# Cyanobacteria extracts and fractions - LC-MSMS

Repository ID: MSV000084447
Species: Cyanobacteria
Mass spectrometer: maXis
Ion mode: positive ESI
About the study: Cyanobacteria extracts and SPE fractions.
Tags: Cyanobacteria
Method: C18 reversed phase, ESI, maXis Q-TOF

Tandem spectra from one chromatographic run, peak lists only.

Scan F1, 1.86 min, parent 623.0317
• 623.031 = 100
• 558.015 = 26
• 541.006 = 9
• 540.004 = 82
• 477.985 = 29
• 475.990 = 17
• 457.978 = 5
• 455.981 = 15
• 415.966 = 10
• 413.970 = 10
• 393.963 = 18
• 351.949 = 6
• 331.943 = 10
• 289.930 = 5

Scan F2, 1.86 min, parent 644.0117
• 644.011 = 100
• 639.964 = 3
• 622.032 = 9
• 603.023 = 6
• 602.018 = 33
• 582.047 = 4
• 539.999 = 4
• 539.009 = 4
• 538.016 = 6
• 325.205 = 4

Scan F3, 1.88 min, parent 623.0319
• 623.032 = 100
• 558.015 = 26
• 541.007 = 10
• 540.004 = 87
• 477.986 = 32
• 475.988 = 19
• 457.979 = 5
• 455.983 = 17
• 415.966 = 11
• 413.970 = 13
• 393.963 = 18
• 351.951 = 7
• 331.944 = 11
• 289.931 = 6

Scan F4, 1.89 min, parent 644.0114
• 644.014 = 100
• 639.973 = 4
• 639.514 = 5
• 622.038 = 16
• 603.022 = 5
• 602.019 = 60
• 601.950 = 5
• 599.974 = 5
• 540.006 = 5
• 518.002 = 9
• 479.979 = 5
• 304.897 = 5

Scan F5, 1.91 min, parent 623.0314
• 623.032 = 100
• 558.016 = 31
• 541.007 = 11
• 540.004 = 92
• 477.986 = 34
• 475.990 = 19
• 457.979 = 5
• 455.984 = 18
• 415.967 = 13
• 413.970 = 14
• 393.964 = 21
• 351.952 = 7
• 331.944 = 12
• 289.930 = 7

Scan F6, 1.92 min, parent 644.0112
• 644.011 = 100
• 637.954 = 3
• 622.034 = 4
• 603.020 = 8
• 602.021 = 42
• 582.020 = 6
• 562.007 = 4
• 517.999 = 6
• 319.000 = 3
• 310.917 = 3

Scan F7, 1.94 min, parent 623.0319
• 623.031 = 100
• 558.015 = 26
• 541.007 = 9
• 540.004 = 83
• 477.985 = 30
• 475.990 = 17
• 457.980 = 6
• 455.983 = 15
• 415.966 = 11
• 413.970 = 12
• 393.963 = 19
• 351.951 = 6
• 331.943 = 10
• 289.929 = 5

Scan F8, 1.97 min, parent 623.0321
• 623.032 = 100
• 558.016 = 28
• 541.007 = 9
• 540.005 = 82
• 477.985 = 33
• 475.990 = 18
• 457.979 = 6
• 455.983 = 17
• 415.966 = 11
• 413.971 = 13
• 393.963 = 20
• 353.946 = 5
• 351.951 = 7
• 331.943 = 10

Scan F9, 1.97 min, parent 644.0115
• 644.011 = 100
• 622.023 = 7
• 603.033 = 10
• 602.022 = 46
• 562.007 = 5
• 540.000 = 4
• 490.802 = 3
• 456.009 = 4
• 226.932 = 3

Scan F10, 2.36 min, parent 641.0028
• 641.012 = 18
• 622.032 = 25
• 602.024 = 100
• 582.013 = 9
• 562.015 = 12
• 434.871 = 9

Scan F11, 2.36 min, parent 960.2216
• 645.010 = 10
• 644.012 = 100
• 640.418 = 4
• 622.029 = 6
• 557.339 = 4
• 357.198 = 13
• 342.201 = 6
• 341.197 = 17
• 340.184 = 16
• 339.183 = 53
• 337.191 = 7
• 269.120 = 9
• 226.939 = 5
• 158.941 = 4

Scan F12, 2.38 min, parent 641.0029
• 641.003 = 10
• 622.051 = 9
• 603.021 = 15
• 602.023 = 100
• 554.981 = 8
• 538.008 = 16
• 341.200 = 9
• 327.178 = 8
• 269.122 = 13
• 229.128 = 7
• 158.938 = 9

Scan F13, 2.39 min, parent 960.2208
• 646.025 = 4
• 645.015 = 22
• 644.011 = 100
• 622.024 = 7
• 358.203 = 4
• 357.195 = 8
• 343.212 = 4
• 343.177 = 3
• 342.201 = 7
• 341.199 = 21
• 340.185 = 15
• 339.183 = 71
• 269.122 = 6

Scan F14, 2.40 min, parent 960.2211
• 645.014 = 16
• 644.010 = 100
• 622.033 = 6
• 357.197 = 7
• 341.196 = 32
• 340.185 = 13
• 339.183 = 53
• 337.170 = 5
• 271.127 = 5
• 269.127 = 4

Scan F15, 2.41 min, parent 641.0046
• 631.012 = 6
• 622.025 = 17
• 603.024 = 7
• 602.020 = 100
• 582.018 = 13
• 510.992 = 5
• 242.896 = 4

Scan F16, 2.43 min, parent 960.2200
• 645.019 = 11
• 644.014 = 100
• 622.026 = 3
• 358.198 = 4
• 357.198 = 12
• 343.216 = 3
• 341.197 = 26
• 340.185 = 17
• 339.184 = 54

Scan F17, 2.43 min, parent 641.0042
• 641.006 = 12
• 622.024 = 23
• 604.024 = 11
• 603.027 = 20
• 602.025 = 100
• 540.008 = 11
• 393.968 = 10
• 288.910 = 10

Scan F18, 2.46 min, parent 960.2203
• 676.804 = 3
• 645.016 = 20
• 644.009 = 100
• 622.030 = 6
• 357.197 = 12
• 342.199 = 6
• 341.197 = 37
• 340.188 = 23
• 339.279 = 4
• 339.183 = 69
• 337.166 = 4
• 226.933 = 3
• 158.942 = 5

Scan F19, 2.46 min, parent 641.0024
• 622.023 = 7
• 603.032 = 15
• 602.023 = 100
• 582.016 = 7
• 539.999 = 8
• 538.013 = 14
• 456.432 = 8
• 388.882 = 7

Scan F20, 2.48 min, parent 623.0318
• 623.031 = 100
• 558.015 = 30
• 541.007 = 10
• 540.004 = 93
• 477.986 = 34
• 475.990 = 22
• 457.978 = 6
• 455.982 = 18
• 415.965 = 14
• 413.971 = 13
• 393.963 = 21
• 351.952 = 8
• 331.943 = 11
• 289.930 = 6

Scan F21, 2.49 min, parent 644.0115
• 644.011 = 100
• 637.983 = 4
• 625.242 = 4
• 622.033 = 6
• 604.046 = 5
• 602.026 = 36
• 582.020 = 5
• 538.003 = 6
• 518.009 = 5
• 510.809 = 4
• 408.111 = 4
• 327.233 = 4
• 258.913 = 5

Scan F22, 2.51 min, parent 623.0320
• 623.031 = 100
• 558.015 = 28
• 541.007 = 10
• 540.004 = 87
• 477.986 = 32
• 475.988 = 18
• 457.979 = 5
• 455.983 = 16
• 415.966 = 10
• 413.971 = 12
• 393.963 = 18
• 351.951 = 7
• 331.942 = 8
• 289.930 = 5

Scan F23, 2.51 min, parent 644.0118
• 644.011 = 100
• 622.021 = 7
• 603.023 = 7
• 602.028 = 21
• 582.016 = 7
• 517.998 = 5
• 393.974 = 4

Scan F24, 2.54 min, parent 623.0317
• 623.032 = 100
• 558.015 = 25
• 541.007 = 11
• 540.004 = 82
• 477.985 = 31
• 475.990 = 20
• 457.980 = 5
• 455.984 = 15
• 415.966 = 11
• 413.970 = 14
• 393.964 = 18
• 351.950 = 8
• 331.944 = 8
• 289.930 = 5

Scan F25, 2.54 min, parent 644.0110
• 644.012 = 100
• 639.984 = 5
• 603.026 = 10
• 602.020 = 38
• 582.016 = 5
• 540.007 = 7
• 518.007 = 4
• 450.788 = 4
• 236.906 = 6

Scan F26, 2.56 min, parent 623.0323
• 623.032 = 100
• 558.016 = 25
• 541.008 = 10
• 540.004 = 80
• 477.986 = 30
• 475.989 = 19
• 457.979 = 5
• 455.982 = 15
• 415.965 = 11
• 413.971 = 12
• 393.963 = 17
• 351.951 = 7
• 331.944 = 9
• 289.930 = 5

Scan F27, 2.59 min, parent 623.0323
• 623.032 = 100
• 558.015 = 27
• 541.007 = 9
• 540.004 = 83
• 477.986 = 32
• 475.990 = 19
• 457.979 = 6
• 455.982 = 17
• 415.966 = 11
• 413.970 = 11
• 393.963 = 18
• 353.946 = 4
• 351.950 = 7
• 331.944 = 9

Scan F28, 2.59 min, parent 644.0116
• 644.013 = 100
• 603.019 = 7
• 602.021 = 42
• 582.017 = 5
• 455.977 = 5
• 358.907 = 4
• 325.201 = 5

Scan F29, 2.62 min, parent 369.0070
• 355.950 = 87
• 338.993 = 45
• 299.974 = 48
• 297.971 = 51
• 285.914 = 58
• 270.964 = 61
• 262.967 = 44
• 250.919 = 49
• 206.910 = 75
• 192.923 = 52
• 186.946 = 64
• 120.949 = 100
• 100.940 = 82
• 58.925 = 44

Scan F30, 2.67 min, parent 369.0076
• 355.939 = 85
• 331.940 = 53
• 309.940 = 50
• 307.983 = 76
• 297.982 = 100
• 294.890 = 50
• 288.965 = 51
• 286.855 = 53
• 260.887 = 42
• 242.938 = 45
• 147.091 = 48
• 120.948 = 65

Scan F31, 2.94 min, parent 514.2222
• 514.224 = 100
• 505.719 = 13
• 505.219 = 16
• 492.712 = 8
• 464.694 = 7
• 455.684 = 15
• 446.675 = 7
• 376.144 = 7
• 367.139 = 8
• 353.141 = 7
• 309.123 = 8
• 308.117 = 29
• 302.114 = 9
• 150.067 = 49

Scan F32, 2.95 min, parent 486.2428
• 435.215 = 14
• 417.207 = 22
• 383.701 = 14
• 374.695 = 11
• 298.142 = 14
• 295.152 = 17
• 268.114 = 30
• 224.085 = 14
• 215.099 = 22
• 170.074 = 45
• 168.080 = 58
• 150.067 = 100
• 140.081 = 92
• 70.028 = 14

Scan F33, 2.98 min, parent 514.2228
• 514.223 = 100
• 505.719 = 11
• 505.218 = 16
• 503.189 = 6
• 492.210 = 10
• 456.182 = 6
• 455.681 = 12
• 376.143 = 7
• 353.141 = 11
• 309.119 = 7
• 308.117 = 31
• 151.070 = 6
• 150.067 = 54
• 140.081 = 7

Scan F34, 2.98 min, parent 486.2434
• 435.219 = 12
• 417.207 = 28
• 374.696 = 17
• 295.153 = 19
• 269.134 = 17
• 268.116 = 33
• 224.085 = 16
• 220.117 = 13
• 215.099 = 20
• 170.074 = 53
• 168.079 = 63
• 150.067 = 100
• 140.081 = 90
• 70.029 = 13

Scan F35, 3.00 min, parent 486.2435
• 435.217 = 15
• 417.208 = 26
• 374.698 = 18
• 295.152 = 16
• 269.134 = 23
• 268.116 = 35
• 224.085 = 20
• 215.100 = 21
• 170.074 = 53
• 168.080 = 73
• 151.070 = 15
• 150.067 = 100
• 140.081 = 98
• 70.028 = 19

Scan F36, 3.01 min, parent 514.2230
• 514.223 = 100
• 505.719 = 13
• 505.217 = 17
• 503.189 = 7
• 492.209 = 10
• 455.683 = 10
• 376.144 = 8
• 367.138 = 7
• 353.141 = 14
• 309.121 = 8
• 308.116 = 41
• 168.079 = 7
• 150.067 = 68
• 140.081 = 9

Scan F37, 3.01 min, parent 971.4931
• 971.495 = 16
• 503.227 = 10
• 435.221 = 27
• 421.190 = 24
• 420.186 = 100
• 417.205 = 16
• 295.154 = 12
• 269.134 = 17
• 243.098 = 51
• 215.100 = 18
• 187.104 = 10
• 168.080 = 22
• 150.067 = 32
• 140.081 = 9

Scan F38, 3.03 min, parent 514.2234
• 514.223 = 100
• 505.719 = 9
• 505.217 = 15
• 503.193 = 7
• 492.208 = 10
• 455.682 = 11
• 376.145 = 8
• 367.138 = 7
• 353.140 = 10
• 309.121 = 8
• 308.117 = 36
• 151.071 = 10
• 150.066 = 59
• 140.081 = 9

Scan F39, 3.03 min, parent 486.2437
• 435.222 = 16
• 417.207 = 29
• 374.695 = 26
• 370.203 = 14
• 295.153 = 17
• 269.131 = 19
• 268.115 = 37
• 224.087 = 18
• 220.115 = 14
• 215.099 = 17
• 170.074 = 56
• 168.079 = 67
• 150.067 = 99
• 140.081 = 100

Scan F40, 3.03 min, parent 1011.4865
• 1011.487 = 100
• 1009.476 = 1
• 994.482 = 2
• 993.475 = 3
• 968.513 = 1
• 968.449 = 1
• 967.457 = 2
• 564.512 = 1
• 523.722 = 1
• 523.230 = 1
• 515.722 = 1
• 515.225 = 1
• 514.720 = 1
• 514.225 = 5

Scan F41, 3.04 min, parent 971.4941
• 971.492 = 8
• 968.458 = 10
• 503.229 = 12
• 435.219 = 24
• 421.188 = 30
• 420.184 = 100
• 417.208 = 19
• 308.115 = 8
• 269.135 = 20
• 244.102 = 12
• 243.097 = 53
• 215.101 = 23
• 168.080 = 24
• 150.067 = 17

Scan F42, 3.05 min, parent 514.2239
• 514.223 = 100
• 505.720 = 12
• 505.216 = 15
• 492.710 = 8
• 492.213 = 8
• 456.184 = 12
• 455.687 = 8
• 353.139 = 13
• 309.118 = 12
• 308.117 = 38
• 168.080 = 7
• 151.071 = 8
• 150.066 = 69
• 140.081 = 11

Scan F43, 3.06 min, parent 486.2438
• 417.206 = 19
• 383.699 = 12
• 374.697 = 13
• 295.156 = 18
• 268.115 = 32
• 243.099 = 13
• 224.085 = 14
• 215.099 = 14
• 170.073 = 48
• 168.080 = 35
• 151.070 = 16
• 150.067 = 100
• 140.081 = 49
• 70.029 = 18

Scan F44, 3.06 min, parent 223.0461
• 210.992 = 11
• 209.991 = 20
• 208.992 = 100
• 208.014 = 12
• 207.013 = 75
• 196.956 = 11
• 191.982 = 9
• 190.980 = 67
• 169.014 = 7
• 152.927 = 4
• 132.988 = 4
• 101.922 = 6
• 84.927 = 7
• 73.011 = 8

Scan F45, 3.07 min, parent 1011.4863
• 1011.488 = 100
• 994.497 = 2
• 993.473 = 2
• 968.465 = 2
• 967.465 = 3
• 644.004 = 2
• 515.224 = 1
• 514.746 = 1
• 514.226 = 2
• 487.773 = 1
• 409.009 = 1
• 158.939 = 1

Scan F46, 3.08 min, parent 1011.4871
• 1011.487 = 100
• 994.475 = 3
• 993.473 = 3
• 967.482 = 2
• 894.410 = 3
• 771.729 = 2
• 622.033 = 2
• 514.220 = 3
• 391.221 = 2
• 389.189 = 2
• 382.173 = 1
• 90.944 = 2

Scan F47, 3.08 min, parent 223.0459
• 210.990 = 16
• 209.994 = 15
• 208.992 = 100
• 207.014 = 72
• 192.986 = 10
• 190.982 = 74
• 171.009 = 12
• 156.952 = 10
• 151.000 = 15
• 136.983 = 10
• 133.075 = 12
• 101.918 = 13
• 84.926 = 10
• 73.011 = 12

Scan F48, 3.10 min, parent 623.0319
• 623.032 = 100
• 558.016 = 26
• 541.005 = 10
• 540.004 = 86
• 477.986 = 35
• 475.990 = 19
• 457.978 = 6
• 455.982 = 17
• 415.966 = 12
• 413.971 = 12
• 393.964 = 19
• 351.951 = 7
• 331.944 = 10
• 289.930 = 6

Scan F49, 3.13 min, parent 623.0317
• 623.032 = 100
• 558.015 = 29
• 541.006 = 9
• 540.004 = 84
• 477.986 = 32
• 475.989 = 18
• 457.979 = 5
• 455.983 = 16
• 415.966 = 11
• 413.970 = 11
• 393.963 = 18
• 351.952 = 6
• 331.943 = 11
• 291.926 = 4

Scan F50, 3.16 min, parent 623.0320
• 623.032 = 100
• 558.016 = 27
• 541.007 = 9
• 540.004 = 82
• 477.985 = 30
• 475.990 = 19
• 457.979 = 6
• 455.982 = 16
• 415.967 = 10
• 413.970 = 12
• 393.963 = 18
• 351.949 = 6
• 331.943 = 10
• 289.931 = 6

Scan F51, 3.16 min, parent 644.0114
• 644.010 = 100
• 639.974 = 5
• 622.022 = 9
• 602.025 = 36
• 582.023 = 10
• 438.824 = 5
• 304.901 = 5

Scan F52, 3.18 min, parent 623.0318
• 623.032 = 100
• 558.015 = 25
• 541.006 = 10
• 540.004 = 82
• 477.985 = 33
• 475.988 = 18
• 457.978 = 6
• 455.982 = 17
• 415.966 = 13
• 413.971 = 12
• 393.962 = 17
• 351.951 = 6
• 331.944 = 10
• 289.930 = 5

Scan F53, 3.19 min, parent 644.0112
• 644.012 = 100
• 622.033 = 7
• 602.024 = 22
• 582.017 = 4
• 393.962 = 5

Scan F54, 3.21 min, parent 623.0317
• 623.031 = 100
• 558.015 = 27
• 541.005 = 8
• 540.003 = 85
• 477.985 = 35
• 475.990 = 19
• 457.979 = 6
• 455.982 = 16
• 415.965 = 11
• 413.971 = 12
• 393.963 = 19
• 351.951 = 7
• 331.943 = 10
• 289.930 = 5

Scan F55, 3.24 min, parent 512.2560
• 512.255 = 100
• 503.749 = 10
• 503.250 = 9
• 490.743 = 10
• 481.242 = 9
• 453.715 = 15
• 374.174 = 10
• 351.169 = 9
• 308.132 = 9
• 286.117 = 6
• 275.130 = 7
• 274.130 = 26
• 151.068 = 6
• 150.067 = 46

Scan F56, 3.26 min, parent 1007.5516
• 1007.548 = 100
• 963.536 = 5
• 726.640 = 4
• 644.024 = 6

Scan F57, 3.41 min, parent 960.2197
• 850.688 = 7
• 686.839 = 5
• 645.049 = 11
• 645.009 = 17
• 644.013 = 100
• 622.034 = 14
• 574.770 = 5
• 357.198 = 17
• 342.199 = 8
• 341.199 = 31
• 340.181 = 9
• 339.181 = 71
• 158.941 = 8

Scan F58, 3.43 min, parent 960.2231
• 645.012 = 12
• 644.011 = 100
• 455.828 = 4
• 357.197 = 9
• 343.217 = 5
• 342.201 = 7
• 341.202 = 11
• 340.188 = 19
• 339.181 = 55

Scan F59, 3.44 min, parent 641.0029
• 622.028 = 27
• 602.026 = 100
• 539.989 = 12
• 524.965 = 11
• 366.886 = 13

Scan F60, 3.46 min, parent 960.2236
• 645.014 = 14
• 644.011 = 100
• 622.027 = 5
• 357.193 = 12
• 342.202 = 6
• 341.199 = 32
• 340.187 = 13
• 339.184 = 77
• 226.933 = 8

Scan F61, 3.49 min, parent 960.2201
• 788.624 = 3
• 646.018 = 4
• 645.020 = 16
• 644.008 = 100
• 403.017 = 3
• 357.197 = 7
• 342.205 = 4
• 341.199 = 18
• 340.188 = 7
• 339.184 = 51
• 158.945 = 4

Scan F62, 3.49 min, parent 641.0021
• 641.011 = 28
• 622.033 = 29
• 603.030 = 20
• 602.027 = 100
• 540.761 = 14
• 150.981 = 18

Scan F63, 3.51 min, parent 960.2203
• 645.013 = 14
• 644.014 = 100
• 622.028 = 7
• 475.308 = 4
• 343.217 = 4
• 341.195 = 26
• 340.188 = 12
• 339.184 = 47
• 337.164 = 4
• 226.938 = 6

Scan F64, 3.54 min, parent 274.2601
• 274.259 = 100
• 257.251 = 6
• 256.248 = 18
• 214.899 = 3
• 212.931 = 3
• 176.915 = 2
• 158.905 = 4
• 152.923 = 3
• 107.059 = 2
• 106.058 = 5
• 102.061 = 5
• 99.956 = 3
• 88.043 = 15
• 84.926 = 7

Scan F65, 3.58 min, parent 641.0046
• 641.002 = 27
• 622.035 = 43
• 603.041 = 15
• 602.022 = 100
• 548.863 = 16
• 515.064 = 14
• 476.851 = 18
• 339.186 = 15
• 226.932 = 15

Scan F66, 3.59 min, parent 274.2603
• 274.260 = 100
• 257.249 = 5
• 256.248 = 18
• 232.910 = 3
• 214.898 = 4
• 212.218 = 3
• 210.934 = 3
• 208.938 = 4
• 176.915 = 3
• 158.904 = 4
• 140.891 = 3
• 130.974 = 2
• 106.056 = 5
• 88.043 = 18

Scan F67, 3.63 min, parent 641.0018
• 602.019 = 100
• 556.947 = 26
• 487.185 = 27
• 446.796 = 27
• 434.864 = 32

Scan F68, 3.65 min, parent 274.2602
• 274.260 = 100
• 256.247 = 17
• 255.242 = 2
• 214.897 = 3
• 212.928 = 4
• 210.929 = 2
• 182.937 = 3
• 158.904 = 7
• 132.899 = 3
• 106.058 = 4
• 102.061 = 7
• 91.021 = 2
• 88.043 = 14
• 84.927 = 4

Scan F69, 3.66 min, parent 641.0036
• 623.044 = 26
• 622.029 = 38
• 602.021 = 100
• 580.818 = 26
• 551.374 = 22
• 521.074 = 21
• 408.908 = 27
• 368.896 = 22

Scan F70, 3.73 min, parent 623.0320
• 623.032 = 100
• 558.016 = 27
• 541.006 = 10
• 540.004 = 82
• 477.985 = 32
• 475.990 = 19
• 457.979 = 5
• 455.982 = 16
• 415.966 = 11
• 413.970 = 11
• 393.963 = 18
• 351.951 = 8
• 331.944 = 9
• 289.930 = 6

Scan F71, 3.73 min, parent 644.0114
• 644.008 = 100
• 637.974 = 7
• 622.024 = 6
• 602.023 = 22
• 548.779 = 6
• 517.998 = 5
• 494.812 = 5
• 476.856 = 5
• 455.985 = 6
• 370.828 = 5
• 230.889 = 6

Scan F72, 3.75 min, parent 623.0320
• 623.032 = 100
• 558.016 = 25
• 541.006 = 10
• 540.004 = 78
• 477.985 = 29
• 475.990 = 17
• 457.979 = 5
• 455.983 = 16
• 415.966 = 11
• 413.970 = 11
• 393.963 = 18
• 351.951 = 6
• 331.943 = 9
• 289.932 = 5

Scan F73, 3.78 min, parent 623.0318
• 623.032 = 100
• 558.016 = 26
• 541.006 = 9
• 540.004 = 82
• 477.986 = 30
• 475.989 = 17
• 457.978 = 5
• 455.982 = 16
• 415.966 = 11
• 413.970 = 11
• 393.964 = 16
• 351.952 = 6
• 331.943 = 10
• 289.931 = 4

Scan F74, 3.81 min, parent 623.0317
• 623.032 = 100
• 558.015 = 30
• 541.007 = 12
• 540.004 = 85
• 477.986 = 34
• 475.991 = 19
• 457.980 = 6
• 455.983 = 17
• 415.967 = 12
• 413.971 = 12
• 393.963 = 17
• 351.951 = 7
• 331.943 = 12
• 289.932 = 6

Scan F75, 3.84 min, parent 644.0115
• 644.014 = 100
• 622.028 = 10
• 602.027 = 30
• 582.017 = 6
• 538.002 = 5

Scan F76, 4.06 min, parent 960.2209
• 645.013 = 20
• 644.010 = 100
• 622.034 = 6
• 414.909 = 5
• 358.192 = 5
• 357.195 = 5
• 342.204 = 8
• 341.200 = 21
• 340.182 = 11
• 339.184 = 50
• 226.935 = 6

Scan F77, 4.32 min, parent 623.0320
• 623.032 = 100
• 558.016 = 27
• 541.007 = 9
• 540.004 = 84
• 477.985 = 32
• 475.990 = 17
• 457.980 = 5
• 455.983 = 14
• 415.967 = 11
• 413.970 = 12
• 393.964 = 19
• 351.951 = 7
• 331.943 = 9
• 289.931 = 5

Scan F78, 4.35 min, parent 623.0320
• 623.031 = 100
• 558.015 = 29
• 541.005 = 9
• 540.004 = 85
• 477.986 = 31
• 475.990 = 21
• 457.978 = 5
• 455.983 = 18
• 415.968 = 12
• 413.971 = 12
• 393.963 = 18
• 351.951 = 7
• 331.943 = 11
• 289.930 = 6

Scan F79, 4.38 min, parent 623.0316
• 623.031 = 100
• 558.015 = 26
• 541.006 = 9
• 540.004 = 78
• 477.985 = 28
• 475.989 = 16
• 457.979 = 4
• 455.983 = 15
• 415.966 = 11
• 413.970 = 11
• 393.963 = 16
• 351.951 = 6
• 331.943 = 9
• 289.931 = 4

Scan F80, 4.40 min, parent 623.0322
• 623.032 = 100
• 558.015 = 30
• 541.009 = 9
• 540.004 = 87
• 477.986 = 33
• 475.990 = 20
• 457.980 = 5
• 455.984 = 18
• 415.966 = 10
• 413.971 = 13
• 393.964 = 19
• 351.951 = 7
• 331.944 = 10
• 289.930 = 5

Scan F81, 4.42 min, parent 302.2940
• 302.294 = 100
• 284.281 = 16
• 280.927 = 2
• 252.925 = 7
• 232.947 = 3
• 218.114 = 2
• 130.976 = 3
• 106.056 = 8
• 88.042 = 3

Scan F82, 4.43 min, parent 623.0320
• 623.033 = 100
• 558.016 = 25
• 541.006 = 11
• 540.004 = 83
• 477.986 = 36
• 475.990 = 17
• 457.978 = 5
• 455.983 = 17
• 415.966 = 11
• 413.971 = 12
• 393.963 = 19
• 351.952 = 7
• 331.944 = 10
• 289.931 = 6

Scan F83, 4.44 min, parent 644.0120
• 644.012 = 100
• 602.021 = 31
• 537.996 = 6
• 261.943 = 6
• 180.911 = 5

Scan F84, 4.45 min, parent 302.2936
• 302.294 = 100
• 284.285 = 18
• 262.917 = 6
• 182.089 = 5
• 175.090 = 5
• 171.094 = 10
• 147.102 = 6
• 136.894 = 6
• 130.974 = 11
• 106.057 = 8
• 102.062 = 7
• 88.042 = 11

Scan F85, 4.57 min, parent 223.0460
• 210.990 = 12
• 209.996 = 10
• 208.993 = 100
• 208.015 = 12
• 207.013 = 67
• 196.956 = 5
• 192.980 = 9
• 191.983 = 10
• 190.980 = 72
• 176.958 = 5
• 169.014 = 4
• 164.962 = 4
• 136.984 = 6
• 74.010 = 4

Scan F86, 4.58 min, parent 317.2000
• 301.053 = 7
• 299.048 = 12
• 283.019 = 5
• 227.019 = 13
• 226.028 = 15
• 225.026 = 100
• 223.046 = 21
• 209.010 = 5
• 208.994 = 5
• 207.012 = 26
• 171.094 = 5
• 161.072 = 9
• 157.080 = 6
• 119.058 = 6

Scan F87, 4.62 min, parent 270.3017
• 270.301 = 100
• 226.239 = 2
• 188.897 = 1
• 187.204 = 5
• 186.200 = 32
• 184.186 = 4
• 174.878 = 1
• 160.901 = 1
• 114.101 = 1
• 102.097 = 4

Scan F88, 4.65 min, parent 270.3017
• 270.301 = 100
• 187.205 = 4
• 186.201 = 29
• 184.183 = 2
• 160.901 = 1
• 114.098 = 1
• 102.097 = 2
• 85.069 = 1
• 84.926 = 1

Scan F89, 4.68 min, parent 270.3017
• 270.302 = 100
• 187.206 = 4
• 186.201 = 33
• 184.185 = 4
• 114.098 = 1
• 102.097 = 4

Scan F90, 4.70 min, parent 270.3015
• 270.301 = 100
• 224.921 = 3
• 188.896 = 2
• 187.206 = 2
• 186.202 = 24
• 184.184 = 4
• 177.029 = 2
• 130.975 = 1
• 114.889 = 2
• 102.098 = 2
• 85.071 = 2

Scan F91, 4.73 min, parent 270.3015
• 270.301 = 100
• 246.948 = 2
• 230.116 = 2
• 210.902 = 2
• 187.204 = 3
• 186.200 = 30
• 184.184 = 3
• 178.913 = 2
• 160.900 = 3
• 158.901 = 2
• 122.043 = 2
• 110.944 = 2
• 102.100 = 2
